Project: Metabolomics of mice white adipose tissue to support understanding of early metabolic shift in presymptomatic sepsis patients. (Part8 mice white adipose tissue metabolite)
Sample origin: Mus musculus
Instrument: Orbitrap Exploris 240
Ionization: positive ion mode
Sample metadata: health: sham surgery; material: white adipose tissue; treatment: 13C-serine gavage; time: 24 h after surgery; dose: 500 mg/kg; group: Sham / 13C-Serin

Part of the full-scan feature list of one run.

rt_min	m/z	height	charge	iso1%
6.55	672.721	1.1e5	-	-
6.55	806.462	1.1e5	-	-
6.56	372.202	4.2e5	-	-
6.56	253.164	2.9e5	-	-
6.56	195.088	2.3e5	-	-
6.56	248.222	1.5e5	-	-
6.56	197.081	1.2e5	-	-
6.56	213.073	1.2e5	-	-
6.56	387.261	1.1e5	-	-
6.56	153.055	8.7e4	-	-
6.56	125.060	7.3e4	-	-
6.57	670.341	7.3e5	2	103
6.57	893.453	6.6e5	3	147
6.57	504.265	2.3e5	-	-
6.57	319.127	1.8e5	-	-
6.57	729.055	1.2e5	3	131
6.57	349.217	1.0e5	-	-
6.57	302.196	8.1e4	-	-
6.57	225.073	7.2e4	-	-
6.57	213.111	6.9e4	-	-
6.58	304.166	2.1e5	-	-
6.58	415.254	1.6e5	-	-
6.58	342.212	7.3e4	-	-
6.59	818.660	1.2e5	-	-
6.59	432.783	7.6e4	-	-
6.60	245.186	5.0e5	-	-
6.60	314.217	3.1e5	-	-
6.60	372.223	2.1e5	-	-
6.60	511.793	1.4e5	-	-
6.60	177.091	9.1e4	-	-
6.60	912.434	6.7e4	-	-
6.62	497.480	3.2e5	2	83
6.62	225.160	2.4e5	-	-
6.62	478.266	1.7e5	-	-
6.63	187.096	7.5e5	-	-
6.63	169.086	3.8e5	-	-
6.63	171.102	3.1e5	-	-
6.63	652.116	2.3e5	-	-
6.63	209.078	2.0e5	-	-
6.63	204.123	1.8e5	-	-
